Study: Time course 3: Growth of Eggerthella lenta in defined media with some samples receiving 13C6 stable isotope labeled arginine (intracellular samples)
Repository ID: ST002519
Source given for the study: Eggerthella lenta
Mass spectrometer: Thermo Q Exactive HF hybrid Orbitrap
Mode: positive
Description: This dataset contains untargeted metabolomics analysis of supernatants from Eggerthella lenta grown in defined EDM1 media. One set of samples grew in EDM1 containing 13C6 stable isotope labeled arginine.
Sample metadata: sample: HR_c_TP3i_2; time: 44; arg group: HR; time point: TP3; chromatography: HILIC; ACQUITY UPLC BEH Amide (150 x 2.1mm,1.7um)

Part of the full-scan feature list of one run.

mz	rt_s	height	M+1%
247.2170	76	1.1e5	-
780.5391	76	9.6e4	-
99.0999	76	8.6e4	-
185.1651	77	5.6e5	-
141.9525	77	3.9e5	-
221.2018	77	3.6e5	-
238.2276	77	3.3e5	-
212.2120	77	2.6e5	-
211.1996	77	2.1e5	-
114.0836	77	1.8e5	-
217.0980	77	8.1e4	-
810.5494	77	8.0e4	-
159.0267	77	7.7e4	-
144.9923	77	7.6e4	-
117.1104	77	7.0e4	-
233.1220	77	6.7e4	-
223.0544	77	6.1e4	-
272.2222	77	2.1e5	-
214.0669	77	2.1e5	-
126.1279	77	1.6e5	-
196.1536	77	1.1e5	-
766.5231	77	1.1e5	-
219.1875	77	9.9e4	-
114.0810	77	9.3e4	-
171.1855	77	5.7e4	-
745.0117	77	5.2e4	-
140.9667	78	1.0e5	-
214.0278	78	7.9e4	-
104.0706	78	7.3e4	-
114.0972	79	5.0e5	-
168.1578	79	2.8e5	-
196.1802	79	2.2e5	-
154.9671	79	1.7e5	-
114.0987	79	1.6e5	-
213.1969	79	1.1e5	-
186.1684	79	8.5e4	-
218.2120	79	8.2e4	-
78.0422	79	7.0e4	-
229.1922	79	6.8e4	-
159.1494	79	6.1e4	-
96.0809	79	3.7e5	-
192.1382	79	2.8e5	-
291.9993	79	2.0e5	-
373.8872	79	1.6e5	-
394.9076	79	1.2e5	-
165.1389	79	9.9e4	-
833.0655	79	9.0e4	-
154.1592	79	7.9e4	-
144.9939	79	5.7e4	-
114.0866	80	4.7e5	-
355.8766	80	3.8e5	-
209.9459	80	2.8e5	-
74.0602	80	1.7e5	-
115.9595	80	1.5e5	-
464.8909	80	1.5e5	-
248.9779	80	1.4e5	-
501.8068	80	1.2e5	-
339.1371	80	2.9e5	-
208.1700	80	1.8e5	-
327.1741	80	9.4e4	-
214.1360	81	7.8e4	-
214.1453	81	3.5e5	-
214.0603	81	1.2e5	-
115.0887	82	2.5e5	-
98.0602	82	8.9e4	-
172.0972	82	7.7e4	-
182.1178	82	5.3e5	-
275.2332	82	5.1e5	-
182.9764	82	3.0e5	-
198.1770	82	2.6e5	-
214.1175	82	1.6e5	-
224.9885	82	1.3e5	-
247.2169	82	8.6e4	-
356.0441	82	8.5e4	-
358.2438	82	8.1e4	-
113.0710	82	7.9e4	-
482.4054	82	7.6e4	-
110.0603	82	5.7e4	-
177.9800	82	5.7e4	-
98.0137	82	5.3e4	-
136.0217	82	5.1e4	-
289.2934	82	5.1e4	-
158.9982	82	4.8e4	-
181.0152	82	4.7e4	-
223.1443	83	3.5e5	-
214.1495	83	3.4e5	-
302.2694	83	2.8e5	-
211.1805	83	1.2e5	-
408.7878	83	1.2e5	-
143.9810	83	1.2e5	-
187.9848	83	1.2e5	-
141.9912	83	1.0e5	-
264.2439	83	7.3e4	-
190.1231	83	6.4e4	-
390.7975	83	6.3e4	-
218.0912	83	6.2e4	-
298.8932	83	5.9e4	-
156.1386	83	5.9e4	-
90.5071	83	5.6e4	-
214.0470	83	5.3e4	-
114.9351	83	4.4e4	-
214.0312	84	3.9e5	-
140.1265	84	2.1e5	-
74.0847	84	1.3e5	-
136.0758	84	9.5e4	-
407.8241	84	8.6e4	-
187.0169	84	7.3e4	-
99.0554	84	7.0e4	-
93.0740	84	6.6e4	-
173.1284	84	5.9e4	-
129.1024	84	5.2e4	-
536.7278	84	6.8e4	-
88.0951	84	5.5e4	-
223.2164	84	5.0e4	-
82.2276	84	4.8e4	-
261.2176	86	2.4e5	-
325.2488	86	1.7e5	-
112.0181	86	1.4e5	-
170.1542	86	1.1e5	-
187.9813	86	8.7e4	-
159.1494	86	7.2e4	-
76.0394	86	7.1e4	-
125.0904	86	5.3e4	-
300.2021	86	5.1e4	-
272.2949	86	3.3e5	19
209.1382	86	3.2e5	-
138.0916	86	3.2e5	-
174.0551	86	3.1e5	-
284.0583	86	2.9e5	-
538.7233	86	2.1e5	-
196.1804	86	1.8e5	-
183.0302	86	1.2e5	-
214.9766	86	9.5e4	-
213.2080	86	9.2e4	-
199.1442	86	8.3e4	-
234.1152	86	8.0e4	-
130.0976	86	7.4e4	-
167.0896	86	6.7e4	-
239.2315	86	6.0e4	-
505.7499	86	5.8e4	-
453.3697	87	1.2e5	-
214.0568	87	8.5e4	-
241.2281	87	6.7e4	-
151.1312	87	5.2e4	-
78.0422	87	6.9e4	-
258.8859	87	6.5e4	-
160.1334	88	1.8e5	-
214.1193	88	1.2e5	-
165.1125	88	9.1e4	-
357.3477	88	7.7e4	-
651.6798	88	7.5e4	-
254.1599	88	7.5e4	-
316.7972	88	6.4e4	-
221.9939	88	5.5e4	-
394.3527	88	4.8e4	-
360.8203	88	4.5e4	-
195.9936	89	1.6e5	-
175.0868	89	9.2e4	-
183.0320	89	8.9e4	-
285.2902	89	7.9e4	-
222.2053	89	4.3e4	-
184.1335	89	5.5e5	-
202.1437	89	2.8e5	-
115.9642	89	1.5e5	-
144.9768	89	1.3e5	-
247.2020	89	1.1e5	-
140.9668	89	9.7e4	-
449.8143	89	8.6e4	-
153.1388	89	7.4e4	-
108.5176	89	7.4e4	-
99.9481	89	6.8e4	-
130.0501	89	6.4e4	-
223.0543	89	4.9e4	-
197.1673	90	9.5e4	-
248.8630	90	8.1e4	-
270.1914	90	7.3e4	-
156.1386	90	6.1e4	-
90.5070	90	5.6e4	-
99.0917	90	4.8e4	-
97.0397	90	2.3e5	-
215.1053	90	1.2e5	-
253.1651	90	1.1e5	-
99.0138	90	1.1e5	-
99.9692	90	1.1e5	-
196.1553	90	9.0e4	-
220.1703	90	8.0e4	-
127.0980	90	5.7e4	-
314.1810	90	5.4e4	-
182.9412	91	9.3e4	-
77.9988	92	6.9e4	-
419.3162	92	6.6e4	-
313.9057	92	5.7e4	-
314.2174	93	1.2e5	-
214.0556	93	6.5e4	-
258.1704	93	5.9e4	-
232.1133	93	5.2e4	-
313.1437	93	4.8e4	-
198.1768	93	2.8e5	-
119.0897	93	1.1e5	-
140.9668	93	9.2e4	-
